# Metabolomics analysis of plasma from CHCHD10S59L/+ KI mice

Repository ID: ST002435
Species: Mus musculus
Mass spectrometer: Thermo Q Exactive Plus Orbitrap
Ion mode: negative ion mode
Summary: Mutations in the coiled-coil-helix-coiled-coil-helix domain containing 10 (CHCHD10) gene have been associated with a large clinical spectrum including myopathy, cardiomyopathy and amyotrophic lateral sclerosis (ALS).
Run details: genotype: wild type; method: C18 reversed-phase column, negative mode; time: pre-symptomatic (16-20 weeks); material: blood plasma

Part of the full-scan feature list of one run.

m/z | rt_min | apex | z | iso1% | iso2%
209.834 | 1.82 | 2.9e5 | - | - | -
217.865 | 1.82 | 1.9e5 | - | - | -
143.034 | 1.82 | 1.8e5 | - | - | -
157.862 | 1.82 | 4.2e5 | - | - | -
90.932 | 1.82 | 2.1e5 | - | - | -
163.846 | 1.82 | 1.8e5 | - | - | -
205.839 | 1.83 | 8.7e5 | - | - | -
61.987 | 1.83 | 2.9e5 | - | - | -
219.845 | 1.83 | 1.8e5 | - | - | -
178.017 | 1.83 | 4.0e5 | - | - | -
162.893 | 1.84 | 2.3e5 | - | - | -
87.007 | 1.84 | 5.2e5 | - | - | -
99.925 | 1.85 | 5.4e5 | - | - | -
118.926 | 1.85 | 4.0e5 | - | - | -
342.120 | 1.85 | 3.3e5 | - | - | -
156.894 | 1.85 | 1.6e5 | - | - | -
360.999 | 1.85 | 2.3e5 | 1 | 23 | -
407.898 | 1.86 | 3.8e5 | - | - | -
147.029 | 1.86 | 3.4e5 | - | - | -
393.941 | 1.86 | 4.3e5 | - | - | -
341.040 | 1.86 | 2.3e5 | 1 | 15 | -
333.095 | 1.87 | 7.2e5 | - | - | -
290.072 | 1.87 | 4.5e5 | - | - | -
200.056 | 1.88 | 4.6e5 | 1 | 12 | -
377.956 | 1.88 | 3.4e5 | 1 | 16 | 31
311.050 | 1.88 | 2.6e5 | - | - | -
367.928 | 1.88 | 7.2e5 | 1 | 14 | 67
255.822 | 1.88 | 7.2e5 | - | - | -
111.019 | 1.88 | 5.3e5 | - | - | -
110.024 | 1.88 | 4.5e5 | - | - | -
257.820 | 1.88 | 7.1e5 | - | - | -
99.925 | 1.88 | 5.3e5 | - | - | -
224.023 | 1.89 | 5.1e5 | 1 | 12 | -
558.065 | 1.89 | 2.1e5 | - | - | -
347.110 | 1.90 | 8.5e5 | 1 | 13 | -
68.994 | 1.90 | 5.9e5 | - | - | -
245.967 | 1.91 | 2.2e5 | - | - | -
400.022 | 1.91 | 2.8e5 | - | - | -
263.882 | 1.92 | 2.2e5 | - | - | -
171.027 | 1.92 | 4.4e5 | 1 | 9 | -
245.983 | 1.92 | 3.3e5 | - | - | -
273.888 | 1.92 | 2.2e5 | - | - | -
225.909 | 1.92 | 2.1e5 | - | - | -
229.069 | 1.92 | 1.8e5 | - | - | -
297.945 | 1.92 | 1.6e5 | - | - | -
239.931 | 1.93 | 2.9e5 | - | - | -
185.962 | 1.93 | 1.8e5 | - | - | -
265.879 | 1.93 | 1.6e5 | - | - | -
144.923 | 1.93 | 5.1e5 | - | - | -
232.998 | 1.93 | 3.4e5 | - | - | -
222.989 | 1.93 | 2.7e5 | - | - | -
202.965 | 1.93 | 2.2e5 | - | - | -
364.890 | 1.93 | 1.8e5 | - | - | -
237.934 | 1.94 | 8.1e5 | - | - | -
59.013 | 1.94 | 3.6e5 | - | - | -
189.040 | 1.94 | 1.7e5 | - | - | -
99.925 | 1.95 | 4.9e5 | - | - | -
142.050 | 1.99 | 2.3e5 | - | - | -
239.903 | 2.00 | 4.6e5 | - | - | -
118.926 | 2.00 | 3.4e5 | - | - | -
295.005 | 2.00 | 2.1e5 | - | - | -
98.963 | 2.00 | 3.4e5 | - | - | -
612.149 | 2.01 | 3.6e5 | - | - | -
235.072 | 2.01 | 2.5e5 | - | - | -
130.050 | 2.04 | 7.9e5 | - | - | -
222.989 | 2.05 | 1.6e5 | - | - | -
99.925 | 2.06 | 5.1e5 | - | - | -
259.999 | 2.06 | 2.4e5 | - | - | -
73.028 | 2.07 | 9.3e5 | 1 | 4 | -
171.027 | 2.07 | 2.4e5 | - | - | -
232.998 | 2.07 | 1.8e5 | - | - | -
99.925 | 2.07 | 4.5e5 | - | - | -
253.919 | 2.08 | 8.6e5 | 1 | 5 | -
114.933 | 2.08 | 5.9e5 | - | - | -
237.934 | 2.08 | 3.7e5 | - | - | -
147.065 | 2.09 | 2.2e5 | - | - | -
118.926 | 2.10 | 3.4e5 | - | - | -
61.987 | 2.10 | 2.6e5 | - | - | -
99.924 | 2.12 | 4.3e5 | - | - | -
161.849 | 2.13 | 1.8e5 | - | - | -
118.926 | 2.15 | 3.1e5 | - | - | -
99.925 | 2.15 | 4.4e5 | - | - | -
96.949 | 2.16 | 2.7e5 | - | - | -
219.077 | 2.17 | 1.7e5 | - | - | -
99.924 | 2.17 | 4.4e5 | - | - | -
347.040 | 2.17 | 2.6e5 | - | - | -
61.987 | 2.19 | 2.5e5 | - | - | -
98.963 | 2.19 | 4.2e5 | - | - | -
164.947 | 2.21 | 2.5e5 | - | - | -
251.864 | 2.23 | 1.6e5 | - | - | -
99.925 | 2.24 | 4.9e5 | - | - | -
98.963 | 2.24 | 4.1e5 | - | - | -
61.987 | 2.32 | 3.0e5 | - | - | -
114.933 | 2.32 | 6.3e5 | - | - | -
87.007 | 2.32 | 5.2e5 | - | - | -
253.919 | 2.32 | 5.1e5 | - | - | -
227.905 | 2.32 | 5.0e5 | 1 | 7 | 66
90.026 | 2.32 | 3.8e5 | - | - | -
247.963 | 2.33 | 4.8e5 | - | - | -
222.989 | 2.33 | 1.8e5 | - | - | -
104.042 | 2.33 | 4.3e5 | - | - | -
99.925 | 2.35 | 4.9e5 | - | - | -
61.987 | 2.35 | 2.8e5 | - | - | -
169.882 | 2.40 | 1.6e5 | - | - | -
160.841 | 2.41 | 2.1e5 | - | - | -
164.947 | 2.42 | 2.7e5 | - | - | -
358.811 | 2.43 | 2.3e5 | - | - | -
98.963 | 2.44 | 5.1e5 | - | - | -
97.958 | 2.44 | 4.7e5 | - | - | -
99.925 | 2.44 | 4.6e5 | - | - | -
196.885 | 2.44 | 3.3e5 | - | - | -
216.909 | 2.44 | 2.0e5 | - | - | -
183.876 | 2.44 | 2.9e5 | - | - | -
180.912 | 2.44 | 2.5e5 | - | - | -
291.866 | 2.45 | 2.1e5 | - | - | -
247.839 | 2.46 | 4.4e5 | - | - | -
61.987 | 2.46 | 2.9e5 | - | - | -
239.887 | 2.47 | 1.9e5 | - | - | -
226.918 | 2.48 | 2.4e5 | - | - | -
99.924 | 2.50 | 4.6e5 | - | - | -
118.926 | 2.50 | 3.3e5 | - | - | -
145.050 | 2.50 | 3.2e5 | 1 | 7 | -
159.029 | 2.51 | 3.0e5 | - | - | -
213.888 | 2.52 | 5.7e5 | - | - | -
292.141 | 2.53 | 6.4e5 | - | - | -
390.108 | 2.54 | 1.6e5 | - | - | -
130.086 | 2.54 | 5.5e5 | - | - | -
202.108 | 2.54 | 2.2e5 | 1 | 14 | -
164.947 | 2.56 | 2.5e5 | - | - | -
99.925 | 2.56 | 4.5e5 | - | - | -
260.024 | 2.56 | 1.9e5 | - | - | -
273.073 | 2.57 | 3.7e5 | - | - | -
227.067 | 2.58 | 6.9e5 | 1 | 12 | -
118.926 | 2.58 | 3.0e5 | - | - | -
204.892 | 2.58 | 2.5e5 | - | - | -
118.926 | 2.62 | 3.1e5 | - | - | -
61.987 | 2.62 | 2.4e5 | - | - | -
99.925 | 2.63 | 4.9e5 | - | - | -
99.925 | 2.66 | 4.3e5 | - | - | -
61.987 | 2.67 | 2.7e5 | - | - | -
96.949 | 2.68 | 1.9e5 | - | - | -
118.926 | 2.68 | 3.0e5 | - | - | -
118.926 | 2.70 | 2.7e5 | - | - | -
103.039 | 2.71 | 6.2e5 | - | - | -
103.039 | 2.74 | 6.0e5 | - | - | -
118.926 | 2.78 | 3.0e5 | - | - | -
103.039 | 2.78 | 5.2e5 | - | - | -
99.925 | 2.80 | 4.5e5 | - | - | -
173.008 | 2.81 | 7.0e5 | - | - | -
129.018 | 2.81 | 3.6e5 | - | - | -
103.039 | 2.82 | 4.8e5 | - | - | -
118.926 | 2.82 | 2.6e5 | - | - | -
114.933 | 2.83 | 5.1e5 | - | - | -
147.065 | 2.83 | 1.6e5 | - | - | -
119.034 | 2.84 | 3.4e5 | - | - | -
98.963 | 2.84 | 2.7e5 | - | - | -
99.925 | 2.86 | 4.2e5 | - | - | -
118.926 | 2.88 | 2.8e5 | - | - | -
99.925 | 2.92 | 4.3e5 | - | - | -
61.987 | 2.93 | 2.5e5 | - | - | -
275.958 | 2.95 | 3.0e5 | 1 | 9 | -
87.044 | 2.96 | 2.0e5 | - | - | -
267.074 | 2.96 | 9.7e5 | - | - | -
118.926 | 3.00 | 2.7e5 | - | - | -
103.039 | 3.00 | 3.7e5 | - | - | -
61.987 | 3.00 | 2.4e5 | - | - | -
103.039 | 3.03 | 3.7e5 | - | - | -
118.926 | 3.04 | 2.7e5 | - | - | -
99.925 | 3.06 | 4.5e5 | - | - | -
160.061 | 3.07 | 2.2e5 | - | - | -
113.925 | 3.10 | 1.8e5 | - | - | -
118.926 | 3.11 | 2.4e5 | - | - | -
118.926 | 3.19 | 2.8e5 | - | - | -
118.926 | 3.21 | 2.6e5 | - | - | -
61.987 | 3.22 | 2.7e5 | - | - | -
99.925 | 3.26 | 4.3e5 | - | - | -
118.926 | 3.27 | 2.5e5 | - | - | -
163.941 | 3.27 | 2.4e5 | - | - | -
119.034 | 3.29 | 3.1e5 | - | - | -
118.926 | 3.31 | 2.7e5 | - | - | -
113.925 | 3.34 | 2.2e5 | - | - | -
174.828 | 3.35 | 3.6e5 | - | - | -
99.925 | 3.36 | 4.9e5 | - | - | -
119.034 | 3.36 | 3.0e5 | - | - | -
294.030 | 3.38 | 3.3e5 | - | - | -
326.911 | 3.38 | 3.1e5 | 1 | 13 | 40
113.925 | 3.38 | 2.5e5 | - | - | -
232.059 | 3.38 | 6.1e5 | - | - | -
297.939 | 3.38 | 3.4e5 | 1 | 10 | -
474.074 | 3.38 | 3.1e5 | 1 | 22 | -
355.000 | 3.38 | 2.3e5 | - | - | -
123.901 | 3.38 | 1.9e5 | - | - | -
298.966 | 3.38 | 1.8e5 | - | - | -
312.003 | 3.38 | 1.7e5 | 1 | 14 | 43
308.995 | 3.39 | 1.0e6 | - | - | -
144.923 | 3.39 | 6.8e5 | - | - | -
99.925 | 3.39 | 5.5e5 | - | - | -
299.936 | 3.39 | 4.1e5 | 1 | 14 | -
428.068 | 3.39 | 3.4e5 | 1 | 23 | -
147.044 | 3.39 | 3.4e5 | 1 | 12 | -
288.937 | 3.39 | 2.4e5 | - | - | -
318.010 | 3.39 | 2.1e5 | 1 | 20 | -
248.033 | 3.39 | 1.9e5 | 1 | 14 | -
118.926 | 3.40 | 2.6e5 | - | - | -
301.934 | 3.40 | 2.6e5 | - | - | -
324.914 | 3.41 | 3.7e5 | 1 | 12 | -
113.925 | 3.41 | 2.3e5 | - | - | -
61.987 | 3.41 | 2.5e5 | - | - | -
128.034 | 3.41 | 3.6e5 | - | - | -
142.050 | 3.41 | 1.6e5 | - | - | -
370.128 | 3.43 | 4.5e5 | 1 | 17 | -
119.034 | 3.43 | 3.1e5 | - | - | -
118.926 | 3.44 | 2.6e5 | - | - | -
147.065 | 3.46 | 1.7e5 | - | - | -
118.926 | 3.49 | 2.4e5 | - | - | -
119.034 | 3.49 | 2.9e5 | - | - | -
118.926 | 3.54 | 2.6e5 | - | - | -
118.926 | 3.57 | 2.5e5 | - | - | -
118.926 | 3.66 | 2.9e5 | - | - | -
146.938 | 3.69 | 2.0e5 | - | - | -
352.854 | 3.69 | 4.7e5 | - | - | -
209.834 | 3.69 | 2.5e5 | - | - | -
261.851 | 3.70 | 3.0e5 | - | - | -
119.034 | 3.71 | 3.5e5 | - | - | -
99.925 | 3.73 | 4.4e5 | - | - | -
90.932 | 3.75 | 2.0e5 | - | - | -
198.936 | 3.76 | 8.5e5 | - | - | -
118.926 | 3.76 | 2.5e5 | - | - | -
277.087 | 3.77 | 2.1e5 | - | - | -
205.936 | 3.78 | 2.0e5 | - | - | -
245.114 | 3.82 | 3.0e5 | - | - | -
99.925 | 3.86 | 4.4e5 | - | - | -
113.023 | 3.88 | 2.6e5 | - | - | -
118.926 | 3.88 | 2.5e5 | - | - | -
170.941 | 3.91 | 1.8e5 | - | - | -
99.925 | 3.92 | 4.4e5 | - | - | -
118.926 | 3.92 | 2.5e5 | - | - | -
142.050 | 3.92 | 1.6e5 | - | - | -
117.055 | 3.94 | 5.1e5 | 1 | 7 | -
118.926 | 3.96 | 2.4e5 | - | - | -
113.925 | 3.99 | 1.8e5 | - | - | -
118.926 | 4.04 | 2.3e5 | - | - | -
142.050 | 4.09 | 1.7e5 | - | - | -
225.897 | 4.10 | 6.0e5 | - | - | -
118.926 | 4.10 | 2.4e5 | - | - | -
117.018 | 4.10 | 1.9e5 | - | - | -
113.925 | 4.10 | 1.7e5 | - | - | -
131.034 | 4.14 | 4.6e5 | - | - | -
113.925 | 4.14 | 1.8e5 | - | - | -
144.066 | 4.14 | 1.7e5 | - | - | -
118.926 | 4.15 | 2.4e5 | - | - | -
285.910 | 4.20 | 1.9e5 | - | - | -
179.936 | 4.22 | 2.6e5 | - | - | -
118.926 | 4.25 | 2.5e5 | - | - | -
118.926 | 4.28 | 2.4e5 | - | - | -
235.072 | 4.29 | 2.5e5 | 1 | 16 | -
197.902 | 4.31 | 3.1e5 | - | - | -
118.926 | 4.34 | 2.2e5 | - | - | -
308.099 | 4.36 | 2.2e5 | - | - | -
113.925 | 4.37 | 2.0e5 | - | - | -
118.926 | 4.40 | 2.5e5 | - | - | -
161.849 | 4.41 | 1.7e5 | - | - | -
118.926 | 4.43 | 2.3e5 | - | - | -
145.069 | 4.48 | 2.1e5 | - | - | -
118.926 | 4.50 | 2.4e5 | - | - | -
113.925 | 4.54 | 1.9e5 | - | - | -
113.925 | 4.55 | 1.8e5 | - | - | -
351.056 | 4.56 | 3.1e5 | 1 | 12 | -
427.991 | 4.56 | 2.9e5 | 1 | 16 | -
151.025 | 4.56 | 2.1e5 | - | - | -
113.925 | 4.57 | 2.0e5 | - | - | -
118.926 | 4.58 | 2.5e5 | - | - | -
118.926 | 4.63 | 2.4e5 | - | - | -
113.925 | 4.63 | 2.0e5 | - | - | -
118.926 | 4.68 | 2.4e5 | - | - | -
236.930 | 4.68 | 1.7e5 | - | - | -
202.072 | 4.69 | 1.6e5 | - | - | -
113.925 | 4.71 | 2.4e5 | - | - | -
117.055 | 4.75 | 9.7e5 | 1 | 6 | -
241.921 | 4.75 | 1.7e5 | - | - | -
261.979 | 4.75 | 2.3e5 | 1 | 8 | -
118.926 | 4.76 | 2.5e5 | - | - | -
227.894 | 4.77 | 2.0e5 | - | - | -
119.034 | 4.81 | 3.2e5 | - | - | -
257.078 | 4.82 | 1.8e5 | 1 | 15 | -
159.065 | 4.82 | 2.0e5 | - | - | -
233.931 | 4.83 | 2.8e5 | - | - | -
118.926 | 4.84 | 2.5e5 | - | - | -
241.921 | 4.85 | 1.7e5 | - | - | -
117.018 | 4.86 | 2.6e5 | - | - | -
261.979 | 4.87 | 2.6e5 | - | - | -
117.055 | 4.87 | 8.9e5 | 1 | 6 | -
118.926 | 4.88 | 2.8e5 | - | - | -
235.082 | 4.90 | 5.5e5 | 1 | 11 | -
309.110 | 4.91 | 6.1e5 | 1 | 16 | -
118.926 | 4.95 | 2.7e5 | - | - | -
328.046 | 4.96 | 1.7e5 | - | - | -
219.845 | 4.99 | 1.8e5 | - | - | -
118.926 | 5.00 | 2.4e5 | - | - | -
236.093 | 5.02 | 2.6e5 | 1 | 13 | -
326.125 | 5.02 | 9.8e5 | 1 | 17 | 3
164.071 | 5.02 | 4.3e5 | 1 | 11 | -
231.932 | 5.06 | 3.5e5 | - | - | -
118.926 | 5.06 | 2.7e5 | - | - | -
215.868 | 5.07 | 7.1e5 | - | - | -
119.034 | 5.07 | 3.2e5 | - | - | -
159.859 | 5.07 | 2.4e5 | - | - | -
172.829 | 5.08 | 9.1e5 | - | - | -
118.926 | 5.08 | 2.8e5 | - | - | -
217.865 | 5.09 | 4.9e5 | - | - | -
119.034 | 5.10 | 2.9e5 | - | - | -
313.057 | 5.12 | 5.1e5 | 1 | 17 | -
118.926 | 5.12 | 2.9e5 | - | - | -
401.925 | 5.15 | 1.9e5 | - | - | -
176.038 | 5.15 | 1.7e5 | - | - | -
375.977 | 5.15 | 1.7e5 | 1 | 14 | 32
277.060 | 5.16 | 4.9e5 | 1 | 11 | 31
365.948 | 5.16 | 3.1e5 | 1 | 10 | 57
386.006 | 5.16 | 2.0e5 | - | - | -
132.867 | 5.19 | 1.9e5 | - | - | -
118.926 | 5.20 | 2.7e5 | - | - | -
118.926 | 5.24 | 2.6e5 | - | - | -
136.871 | 5.24 | 2.4e5 | - | - | -
134.874 | 5.25 | 2.1e5 | - | - | -
117.918 | 5.26 | 2.0e5 | - | - | -
101.060 | 5.26 | 2.5e5 | - | - | -
187.061 | 5.27 | 3.5e5 | 1 | 14 | -
357.021 | 5.27 | 2.0e5 | 1 | 29 | -
116.049 | 5.27 | 6.2e5 | - | - | -
131.034 | 5.27 | 5.3e5 | 1 | 6 | -
333.041 | 5.28 | 6.5e5 | 1 | 15 | -
552.096 | 5.28 | 5.0e5 | 1 | 31 | -
338.947 | 5.28 | 3.8e5 | 1 | 18 | 63
119.034 | 5.28 | 3.3e5 | - | - | -
61.987 | 5.28 | 3.2e5 | - | - | -
136.891 | 5.28 | 3.1e5 | - | - | -
351.014 | 5.28 | 2.6e5 | 1 | 14 | 48
506.090 | 5.28 | 2.2e5 | 1 | 39 | -
339.058 | 5.28 | 2.0e5 | - | - | -
259.018 | 5.28 | 1.9e5 | - | - | -
142.065 | 5.28 | 1.9e5 | - | - | -
710.181 | 5.28 | 1.7e5 | 1 | 45 | -
429.155 | 5.28 | 9.2e5 | 1 | 25 | 4
394.011 | 5.28 | 7.1e5 | 1 | 13 | -
287.044 | 5.28 | 4.7e5 | - | - | -
261.042 | 5.28 | 4.0e5 | - | - | -
117.018 | 5.28 | 3.4e5 | - | - | -
445.129 | 5.28 | 2.4e5 | 1 | 33 | -
336.950 | 5.29 | 3.5e5 | - | - | -
186.077 | 5.29 | 1.8e5 | - | - | -
113.925 | 5.29 | 3.6e5 | - | - | -
100.003 | 5.33 | 5.1e5 | - | - | -
204.981 | 5.33 | 2.4e5 | - | - | -
262.034 | 5.34 | 4.6e5 | - | - | -
150.055 | 5.34 | 1.7e5 | - | - | -
117.055 | 5.36 | 3.2e5 | - | - | -
118.926 | 5.37 | 2.5e5 | - | - | -
118.926 | 5.39 | 2.4e5 | - | - | -
301.057 | 5.40 | 4.3e5 | 1 | 15 | -
118.926 | 5.42 | 2.8e5 | - | - | -
213.004 | 5.43 | 2.9e5 | 1 | 10 | -
197.808 | 5.43 | 2.2e5 | - | - | -
195.810 | 5.43 | 1.7e5 | - | - | -
113.925 | 5.45 | 2.8e5 | - | - | -
209.834 | 5.46 | 2.0e5 | - | - | -
122.893 | 5.49 | 3.9e5 | - | - | -
157.862 | 5.49 | 3.5e5 | - | - | -
118.926 | 5.49 | 2.6e5 | - | - | -
118.926 | 5.51 | 2.5e5 | - | - | -
205.839 | 5.52 | 6.1e5 | - | - | -
207.836 | 5.54 | 5.8e5 | - | - | -
118.926 | 5.57 | 2.8e5 | - | - | -
219.845 | 5.57 | 1.8e5 | - | - | -
428.112 | 5.57 | 3.9e5 | 1 | 25 | 31
119.034 | 5.59 | 3.2e5 | - | - | -
118.926 | 5.61 | 2.8e5 | - | - | -
162.838 | 5.61 | 1.9e5 | - | - | -
174.828 | 5.64 | 3.4e5 | - | - | -
168.836 | 5.65 | 1.1e6 | - | - | -
172.829 | 5.65 | 8.9e5 | - | - | -
286.091 | 5.66 | 6.2e5 | 1 | 12 | -
184.061 | 5.66 | 3.6e5 | 1 | 11 | -
318.029 | 5.66 | 3.1e5 | 1 | 14 | -
271.015 | 5.66 | 3.1e5 | - | - | -
306.992 | 5.66 | 1.8e5 | - | - | -
317.021 | 5.66 | 1.7e5 | - | - | -
119.034 | 5.69 | 3.2e5 | - | - | -
118.926 | 5.70 | 2.5e5 | - | - | -
117.055 | 5.70 | 3.7e5 | - | - | -
176.038 | 5.71 | 7.4e5 | - | - | -
118.926 | 5.71 | 2.9e5 | - | - | -
119.034 | 5.72 | 3.2e5 | - | - | -
118.926 | 5.74 | 2.6e5 | - | - | -
200.092 | 5.78 | 2.2e5 | 1 | 14 | -
61.987 | 5.79 | 2.9e5 | - | - | -
160.841 | 5.81 | 1.8e5 | - | - | -
118.926 | 5.82 | 2.6e5 | - | - | -
117.918 | 5.82 | 1.9e5 | - | - | -
365.136 | 5.82 | 6.7e5 | 1 | 17 | -
203.082 | 5.82 | 2.0e5 | 1 | 12 | -
